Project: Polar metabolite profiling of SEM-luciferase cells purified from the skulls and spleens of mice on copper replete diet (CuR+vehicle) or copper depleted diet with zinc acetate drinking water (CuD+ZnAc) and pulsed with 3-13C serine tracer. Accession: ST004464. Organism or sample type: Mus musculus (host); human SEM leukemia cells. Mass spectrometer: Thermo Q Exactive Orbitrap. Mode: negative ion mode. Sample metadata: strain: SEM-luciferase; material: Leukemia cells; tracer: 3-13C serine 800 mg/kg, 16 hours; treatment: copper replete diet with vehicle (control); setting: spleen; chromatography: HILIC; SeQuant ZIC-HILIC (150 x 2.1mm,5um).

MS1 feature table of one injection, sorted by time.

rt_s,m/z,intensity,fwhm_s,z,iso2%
406,299.881,2.8e5,43,-,-
406,84.009,2.7e5,54,-,-
406,248.080,2.5e5,14,-,-
406,129.092,2.1e5,18,-,-
407,395.064,1.1e6,12,-,-
407,433.080,8.0e5,13,-,-
407,197.997,4.9e5,7,-,-
408,351.075,5.2e5,13,-,-
408,130.999,3.1e5,43,-,-
408,413.074,2.9e5,14,-,-
408,323.079,2.9e5,28,-,-
408,393.050,2.4e5,8,-,-
408,153.031,2.2e5,17,-,-
408,351.012,1.7e5,16,-,-
409,112.988,2.3e6,6,-,-
409,362.042,2.1e6,20,-,-
409,272.022,9.1e5,21,-,-
409,366.074,8.4e5,10,-,-
409,83.025,7.9e5,121,-,-
409,221.082,7.4e5,80,-,-
409,173.082,6.6e5,23,-,-
409,148.052,3.9e5,7,-,-
409,353.037,3.1e5,24,-,-
410,283.265,2.6e6,65,-,-
410,365.054,1.9e6,22,-,-
410,403.557,1.7e6,16,2,-
410,102.056,1.5e6,17,-,-
410,254.698,8.2e5,18,-,-
410,405.086,5.7e5,54,-,-
410,359.024,5.6e5,22,-,-
410,167.989,2.7e5,14,-,-
410,271.026,2.1e5,9,-,-
412,349.014,1.3e6,18,-,-
412,258.023,1.2e6,18,-,-
412,76.970,9.2e5,53,-,-
412,277.038,7.3e5,17,-,-
412,185.007,7.3e5,16,-,-
412,293.069,3.9e5,21,-,-
412,201.052,3.8e5,21,-,-
412,383.065,3.6e5,29,-,-
412,100.988,3.5e5,32,-,-
412,154.985,3.0e5,12,-,-
412,115.040,2.4e5,12,-,-
413,336.063,2.3e6,18,-,-
413,338.079,9.9e5,17,-,-
413,229.977,7.8e5,72,-,-
413,305.024,7.0e5,18,-,-
413,369.086,6.1e5,16,-,-
413,229.959,5.2e5,27,-,-
413,290.993,5.2e5,27,-,-
413,105.008,4.6e5,16,-,-
413,364.058,4.4e5,16,-,-
413,313.165,4.4e5,65,-,-
414,349.040,2.0e6,17,-,-
414,288.998,1.5e6,27,-,-
414,808.124,9.8e5,15,1,-
414,377.035,8.9e5,23,-,-
414,255.032,4.1e5,10,-,-
414,449.075,3.7e5,21,-,-
414,334.059,3.4e5,33,-,-
414,206.163,2.8e5,8,-,-
414,173.002,2.3e5,7,-,-
414,409.100,2.1e5,7,-,-
415,117.019,1.9e6,57,-,-
415,135.024,1.7e6,7,-,-
415,133.015,1.2e6,45,-,-
415,211.002,1.1e6,18,-,-
415,163.018,8.7e5,9,-,-
415,184.961,5.5e5,15,-,-
415,342.981,4.5e5,13,-,-
415,431.058,4.3e5,16,-,-
415,200.986,4.0e5,58,-,-
415,373.063,3.9e5,24,-,-
415,641.018,2.7e5,7,-,-
415,382.551,2.4e5,10,-,-
416,135.034,1.4e6,12,-,-
416,107.036,1.1e6,8,-,-
416,185.969,7.5e5,24,-,-
416,338.974,7.1e5,18,-,-
416,132.057,7.0e5,7,-,-
416,299.063,5.9e5,14,-,-
416,267.026,5.3e5,14,-,-
416,108.000,4.9e5,31,-,-
416,121.052,4.7e5,15,-,-
416,351.056,3.9e5,15,-,-
416,361.059,3.2e5,27,-,-
416,128.010,3.0e5,8,-,-
416,111.994,2.7e5,8,-,-
417,112.988,2.3e6,13,-,-
417,135.025,1.9e6,12,-,-
417,135.945,1.4e6,67,-,-
417,322.994,8.0e5,20,-,-
417,356.056,7.8e5,22,-,-
417,315.034,7.4e5,23,-,-
417,95.980,7.2e5,58,-,-
417,138.968,6.2e5,16,-,-
417,137.941,5.3e5,62,-,-
417,135.039,4.5e5,20,-,-
417,125.900,4.3e5,35,-,-
417,363.094,4.2e5,39,-,-
